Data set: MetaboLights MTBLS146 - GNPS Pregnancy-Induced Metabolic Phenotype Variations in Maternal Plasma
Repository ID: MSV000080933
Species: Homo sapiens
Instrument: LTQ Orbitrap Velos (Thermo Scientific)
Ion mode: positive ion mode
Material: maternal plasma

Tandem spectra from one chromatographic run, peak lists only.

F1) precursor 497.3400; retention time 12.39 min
mz,intensity
478.6728,100
479.4257,35
185.1118,3

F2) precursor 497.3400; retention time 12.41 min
mz,intensity
478.6529,100
184.0927,32
479.3828,22
185.0796,2

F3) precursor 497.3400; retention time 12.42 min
mz,intensity
478.4093,100
479.3389,51
184.0914,42
185.0478,4
480.0620,2

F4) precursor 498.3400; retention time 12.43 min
mz,intensity
479.3699,100
480.3230,54
184.0720,37
185.0547,12
186.0519,5
480.9611,2

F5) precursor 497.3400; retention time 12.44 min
mz,intensity
478.5596,100
479.3404,28
184.0735,24
185.0319,2
480.0710,1

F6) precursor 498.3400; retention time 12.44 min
mz,intensity
479.4129,100
480.3699,58
184.1061,35
185.0981,13
186.0707,4
481.1131,2

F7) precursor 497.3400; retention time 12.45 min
mz,intensity
184.0842,100
479.3415,97
185.0475,8
480.0812,5
258.2025,2

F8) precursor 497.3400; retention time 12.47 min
mz,intensity
479.4004,100
184.0844,93
185.0629,9
480.0259,4
258.2124,2
419.3921,1

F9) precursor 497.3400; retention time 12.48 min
mz,intensity
478.5136,100
479.3510,35
184.0747,27
185.0703,3
480.0533,1

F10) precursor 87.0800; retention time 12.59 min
mz,intensity
55.0384,100
57.1463,13
69.1297,11
59.0501,2
56.4610,2

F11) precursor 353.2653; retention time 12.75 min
mz,intensity
323.1222,100
310.2943,72
309.2234,62
325.2004,60
335.4054,58
292.9883,46
321.2535,46
279.2505,42
311.1699,42
307.2573,40
322.3159,30
280.1877,28
295.2927,25
339.1834,25
334.3354,24
202.1828,21
296.2889,19
212.9963,16
184.1068,16
283.9622,14
256.1747,13
162.1663,13

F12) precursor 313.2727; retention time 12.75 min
mz,intensity
257.2860,100
239.2821,42
123.1654,27
137.1231,14
281.3058,10
221.2483,9
151.1606,9
125.1527,7
111.1205,6
165.1580,6
103.1056,6
139.1574,4
117.1356,3
187.1618,3
201.1637,3
149.1653,2
99.1343,2
269.1952,2
179.1822,2
173.2049,2
121.1217,2
163.1310,2

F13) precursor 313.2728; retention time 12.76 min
mz,intensity
257.2747,100
239.2488,41
109.1457,37
123.1336,28
137.1237,16
97.1194,12
221.2464,10
151.1497,8
281.3059,8
125.1388,7
111.1371,7
103.1175,4
187.2217,3
201.1460,3
159.1432,2
269.2289,2
99.1172,2
263.2615,2
179.1606,2
149.1522,2
295.2924,1
270.2119,1

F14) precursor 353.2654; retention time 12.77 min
mz,intensity
335.3730,100
293.2044,70
336.3979,52
309.2935,41
323.2195,38
294.2681,35
325.1617,34
307.3534,28
233.1753,18
311.1895,16
304.3532,15
350.3398,14
297.3399,13
310.2683,13
257.1174,10
219.2321,10
278.2961,9
187.2212,9
238.9885,9
282.2554,9
279.2828,8
227.1218,7

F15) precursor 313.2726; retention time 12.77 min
mz,intensity
257.3110,100
239.2869,39
95.1159,34
109.1508,30
123.1453,24
137.1508,14
97.1072,12
221.2384,9
151.1831,8
125.1515,7
111.1465,7
165.1965,6
173.1569,3
269.2337,2
159.1230,2
99.1286,2
135.1422,2
237.3000,2
121.1512,2
149.1344,1
163.2137,1
270.2350,1

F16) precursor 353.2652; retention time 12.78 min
mz,intensity
335.3377,100
293.1348,75
325.3335,69
307.3405,67
321.2253,59
322.9877,44
309.3131,42
322.2584,34
279.3431,29
349.3498,23
137.1290,18
158.1316,16
327.2336,15
203.1966,14
296.2770,14
191.2097,13
278.7249,13
239.1511,13
289.3604,12
195.1320,12
341.1119,12
268.2822,11

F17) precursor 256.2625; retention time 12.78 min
mz,intensity
88.0650,100
102.0975,87
116.1117,42
130.1585,19
186.1565,15
144.1875,14
172.1575,14
214.2146,10
97.1188,9
100.1138,6
81.0749,6
135.0990,6
226.1635,5
238.2887,5
111.1518,5
74.0896,5
213.1502,4
241.2248,4
86.0935,4
225.2086,3
139.1833,3
149.1973,3

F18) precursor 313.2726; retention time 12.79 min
mz,intensity
257.3107,100
239.2559,43
95.1338,39
109.1318,33
123.1334,26
137.1423,15
221.2051,10
281.2973,9
151.1274,9
125.1311,7
111.1424,7
165.1183,7
103.0961,5
187.1388,4
139.1474,3
117.0686,3
173.1594,3
215.1983,3
201.1818,2
149.1153,2
107.1358,2
159.1836,2

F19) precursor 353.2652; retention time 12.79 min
mz,intensity
323.0594,100
325.2385,79
309.2888,67
321.2742,46
293.1001,40
311.2347,37
301.6841,22
151.1579,21
296.2968,17
255.3040,16
315.3548,15
326.1393,15
306.3613,14
314.3917,13
290.9370,13
211.2086,13
227.2876,12
334.6552,11
237.0248,10
193.0391,9
319.7155,9
201.1048,9

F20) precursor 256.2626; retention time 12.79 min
mz,intensity
116.1359,100
158.1793,32
172.2205,30
200.2542,26
226.2182,17
238.2995,14
95.1200,13
135.1534,12
241.2938,11
74.0716,11
213.2206,7
239.2967,7
212.2319,7
139.1786,5
240.2665,4
219.2793,3
227.2704,3
175.1381,3
242.2524,3
229.2349,3
254.2269,2
234.1004,2

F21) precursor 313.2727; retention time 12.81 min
mz,intensity
239.2685,100
95.1207,85
109.1396,77
123.1626,61
137.1749,29
281.2999,22
151.1678,20
221.2755,19
125.1657,16
165.1746,12
173.1403,8
187.0939,7
201.2296,7
163.1684,5
269.3071,4
215.2396,3
219.2513,3
271.2946,3
270.3123,2
107.1427,2
268.2906,2
153.1947,2

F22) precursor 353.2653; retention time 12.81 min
mz,intensity
335.3823,100
308.2907,83
309.2339,69
307.2050,68
293.1133,67
323.1187,63
310.3424,56
325.1306,46
297.0541,43
321.3470,43
293.9871,27
339.3344,24
320.3335,23
281.2413,23
295.2275,23
311.2042,23
251.1375,22
333.3147,21
287.8253,19
284.0059,17
189.1685,14
187.1188,13

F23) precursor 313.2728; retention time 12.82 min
mz,intensity
257.3054,100
239.2665,42
95.1179,38
109.1246,32
123.1352,25
137.1362,15
97.1105,12
281.2935,11
221.2303,10
151.1458,8
125.1627,7
165.1768,6
103.0778,5
187.1175,4
139.1100,3
173.1100,3
201.2320,3
269.2480,2
135.1114,2
257.9579,2
179.1506,2
263.2828,2

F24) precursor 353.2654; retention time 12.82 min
mz,intensity
323.2019,100
307.2948,74
320.2878,63
321.2842,60
309.3270,57
325.0815,57
293.2125,52
297.3437,50
334.4129,40
311.1702,36
322.2718,34
324.0264,29
310.3773,24
279.3282,22
316.3210,20
282.3494,19
333.2495,18
306.2104,18
338.4061,16
239.1704,15
175.1587,14
221.0104,13

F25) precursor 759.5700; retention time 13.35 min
mz,intensity
496.3507,100
502.3576,66
478.3771,40
497.3470,35
503.3473,27
575.5151,26
520.3145,19
479.3900,14
576.5182,12
521.2872,7
574.4946,5
698.5597,5
498.3445,5
699.5408,5
504.3112,4
577.5815,3
573.4781,2
443.3455,2
697.6080,2
422.3547,2
480.4777,2
522.4341,1

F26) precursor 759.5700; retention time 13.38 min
mz,intensity
496.4065,100
502.3980,67
478.4420,38
497.4073,34
575.5754,27
503.4030,26
520.3771,19
576.5562,13
479.4176,12
521.3710,8
504.3968,6
698.6407,5
498.3868,5
574.6187,5
699.6178,4
577.6226,3
443.3467,3
422.3992,2
480.3768,2
522.4938,1

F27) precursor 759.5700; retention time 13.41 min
mz,intensity
496.3319,100
502.3354,67
478.3503,41
497.3091,35
575.4813,26
503.3022,26
520.2711,18
479.3762,15
576.4937,11
521.3156,7
498.3385,6
504.3187,5
698.5236,4
574.4861,4
699.5266,3
443.2737,3
577.5027,2
480.3334,2
422.3227,2
419.3010,2
522.3382,2
573.4697,2

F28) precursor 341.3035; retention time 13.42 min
mz,intensity
285.3111,100
267.3322,27
109.1314,27
123.1017,25
137.1145,14
249.2879,9
151.1225,8
309.3484,5
215.2722,5
165.1454,4
201.1493,4
103.0980,4
295.3178,3
187.1492,3
193.2300,3
229.2488,3
153.0562,3
179.2044,3
135.1814,3
159.1440,3
149.1781,2
173.1472,2

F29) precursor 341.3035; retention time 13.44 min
mz,intensity
285.3447,100
109.0996,25
267.3288,24
123.1116,20
111.1365,15
137.1753,14
151.1021,7
309.2938,5
165.2084,5
215.2486,4
201.1623,4
187.1621,4
103.0880,4
229.2162,3
193.1726,3
295.2529,3
153.2005,2
179.1916,2
277.2901,2
139.1583,2
117.0897,2
265.2811,2

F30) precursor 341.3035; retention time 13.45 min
mz,intensity
137.1723,100
151.1954,46
309.3306,37
125.1425,31
165.1995,31
215.2677,27
193.1620,19
135.1495,18
139.1835,16
173.1559,16
167.2085,15
163.1845,15
207.2096,9
191.2254,9
181.1400,9
268.0020,9
295.1531,8
177.2256,8
296.2466,5
205.2506,5
171.1949,5
227.2476,5
